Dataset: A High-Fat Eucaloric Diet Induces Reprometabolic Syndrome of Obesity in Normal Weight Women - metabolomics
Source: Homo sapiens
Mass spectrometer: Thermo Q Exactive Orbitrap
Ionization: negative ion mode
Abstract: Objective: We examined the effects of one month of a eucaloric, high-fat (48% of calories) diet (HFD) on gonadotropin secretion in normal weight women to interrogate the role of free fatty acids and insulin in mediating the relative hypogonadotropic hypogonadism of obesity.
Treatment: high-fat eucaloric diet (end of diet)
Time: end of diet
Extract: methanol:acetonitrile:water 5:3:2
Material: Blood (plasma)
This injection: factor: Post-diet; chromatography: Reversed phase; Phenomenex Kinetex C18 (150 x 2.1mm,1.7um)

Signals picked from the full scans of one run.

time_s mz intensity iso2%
36 161.893 8.1e4 -
36 105.959 7.9e4 -
36 99.990 6.1e4 -
36 156.066 5.6e4 -
37 255.088 3.7e5 -
37 172.957 2.8e5 -
37 194.905 1.0e5 -
37 150.022 1.3e5 -
37 76.969 1.1e5 -
37 260.999 7.6e4 -
37 244.998 7.4e4 -
37 96.976 7.0e4 -
37 630.992 4.4e4 -
37 95.979 1.1e5 -
37 166.050 5.8e4 -
37 240.871 3.1e4 -
38 121.028 3.7e5 -
38 203.020 3.3e5 -
38 167.043 2.6e5 -
38 411.004 1.9e5 -
38 383.967 1.4e5 -
38 205.017 1.0e5 -
38 181.965 1.0e5 -
38 274.141 7.7e4 -
38 214.048 4.7e4 -
38 391.033 4.4e4 -
38 230.992 4.1e4 -
38 262.003 3.9e4 -
38 156.022 3.6e4 -
38 342.998 2.3e4 -
38 304.071 5.3e5 -
38 150.055 4.6e5 -
38 146.058 2.6e5 -
38 280.013 2.1e5 -
38 243.039 1.8e5 -
38 292.059 1.4e5 -
38 249.022 1.1e5 -
38 125.006 6.7e4 -
38 156.027 3.7e4 -
38 291.014 2.3e4 -
38 311.110 5.4e5 -
38 313.113 3.1e5 -
38 130.050 2.0e5 -
38 120.011 1.3e5 -
38 213.049 1.1e5 -
38 265.021 6.8e4 -
38 347.108 6.5e4 -
38 272.024 4.9e4 -
38 287.086 3.5e4 -
38 405.048 2.7e4 -
39 85.028 5.3e5 -
39 269.088 4.5e5 -
39 278.982 4.1e5 -
39 323.110 3.4e5 -
39 159.029 3.4e5 -
39 175.024 3.4e5 -
39 223.046 3.0e5 -
39 117.018 2.9e5 -
39 95.012 2.6e5 -
39 213.017 2.6e5 -
39 193.035 2.5e5 -
39 141.018 1.8e5 -
39 357.104 1.7e5 -
39 299.098 1.5e5 -
39 247.023 1.5e5 -
39 237.061 1.4e5 -
39 344.075 1.1e5 -
39 99.007 1.1e5 -
39 83.012 1.1e5 -
39 222.062 1.0e5 -
39 226.057 9.2e4 -
39 218.067 8.5e4 -
39 271.067 7.6e4 -
39 353.561 7.5e4 -
39 296.110 7.3e4 -
39 99.044 7.1e4 -
39 300.076 6.9e4 -
39 355.136 6.5e4 -
39 97.028 6.4e4 -
39 116.045 6.1e4 -
39 275.018 5.9e4 -
39 316.117 5.8e4 -
39 395.096 5.5e4 -
39 296.099 5.3e4 -
39 200.053 5.1e4 -
39 261.979 4.8e4 -
39 107.034 4.7e4 -
39 283.104 4.4e4 -
39 282.083 4.4e4 -
39 256.092 4.0e4 -
39 217.048 3.5e4 -
39 253.057 3.4e4 -
39 81.033 3.1e4 -
39 255.072 3.0e4 -
39 766.836 1.7e5 -
39 358.115 1.6e5 -
39 282.120 1.4e5 -
39 139.983 1.2e5 -
39 511.223 1.0e5 -
39 307.115 9.7e4 -
39 434.107 9.0e4 -
39 144.065 7.7e4 -
39 381.102 7.5e4 -
39 341.109 3.3e4 -
39 102.055 2.9e5 -
39 171.077 8.2e4 -
39 157.036 7.4e4 -
39 132.065 6.8e4 -
40 367.105 4.0e5 -
40 188.986 3.9e5 -
40 220.119 3.1e5 -
40 206.103 2.5e5 -
40 306.167 9.6e4 -
40 340.161 9.0e4 -
40 366.109 6.1e4 -
40 262.019 5.5e4 -
40 227.104 4.4e4 -
40 207.050 3.2e4 -
40 125.023 2.9e5 -
40 109.028 1.4e5 -
40 169.013 1.3e5 -
40 199.037 1.3e5 -
40 187.024 1.3e5 -
40 152.011 1.1e5 -
40 196.074 9.0e4 -
40 166.998 8.7e4 -
40 142.050 7.8e4 -
40 222.098 7.7e4 -
40 321.081 6.1e4 -
40 151.025 2.7e5 -
40 134.027 1.3e5 -
40 136.517 5.7e4 -
41 136.016 4.9e5 -
41 263.104 4.4e5 -
41 150.055 4.3e5 -
41 146.081 3.8e5 -
41 279.039 2.0e5 -
41 197.067 1.7e5 -
41 328.108 1.6e5 -
41 313.056 1.5e5 -
41 245.078 1.5e5 -
41 159.102 1.5e5 -
41 157.086 1.3e5 -
41 184.058 1.2e5 -
41 143.070 1.2e5 -
41 289.068 1.1e5 -
41 145.086 9.9e4 -
41 140.009 8.9e4 -
41 117.067 8.6e4 -
41 187.108 7.8e4 -
41 150.039 5.5e4 -
41 277.074 3.7e4 -
41 100.932 3.4e5 -
41 310.151 2.7e5 -
41 346.011 2.6e5 -
41 283.994 2.5e5 -
41 101.059 2.5e5 -
41 329.031 2.3e5 -
41 129.091 1.8e5 -
41 171.102 1.6e5 -
41 321.966 1.6e5 -
41 241.999 1.3e5 -
41 331.995 1.0e5 -
41 201.038 1.0e5 -
41 283.030 9.1e4 -
41 171.047 9.0e4 -
41 164.895 8.6e4 -
41 198.074 8.0e4 -
41 238.025 7.8e4 -
41 323.964 7.7e4 -
41 202.048 7.7e4 -
41 403.069 7.2e4 -
41 185.009 6.8e4 -
41 237.015 6.4e4 -
41 161.099 5.9e4 -
41 221.122 5.9e4 -
41 403.926 5.8e4 -
41 261.059 5.6e4 -
41 467.062 5.4e4 -
41 160.061 5.2e4 -
41 123.007 5.1e4 -
41 441.060 5.0e4 -
41 205.052 5.0e4 -
41 169.086 5.0e4 -
41 144.029 4.2e4 -
41 509.094 4.2e4 -
41 171.946 4.0e4 -
41 142.019 3.8e4 -
41 463.094 3.5e4 -
41 118.968 3.3e4 -
41 108.044 2.9e4 -
41 115.075 4.7e5 -
41 130.943 3.3e5 -
41 143.915 2.3e5 -
41 381.978 2.1e5 -
41 85.039 1.9e5 -
41 304.000 1.8e5 -
41 116.971 1.3e5 -
41 285.003 1.0e5 -
41 160.935 9.0e4 -
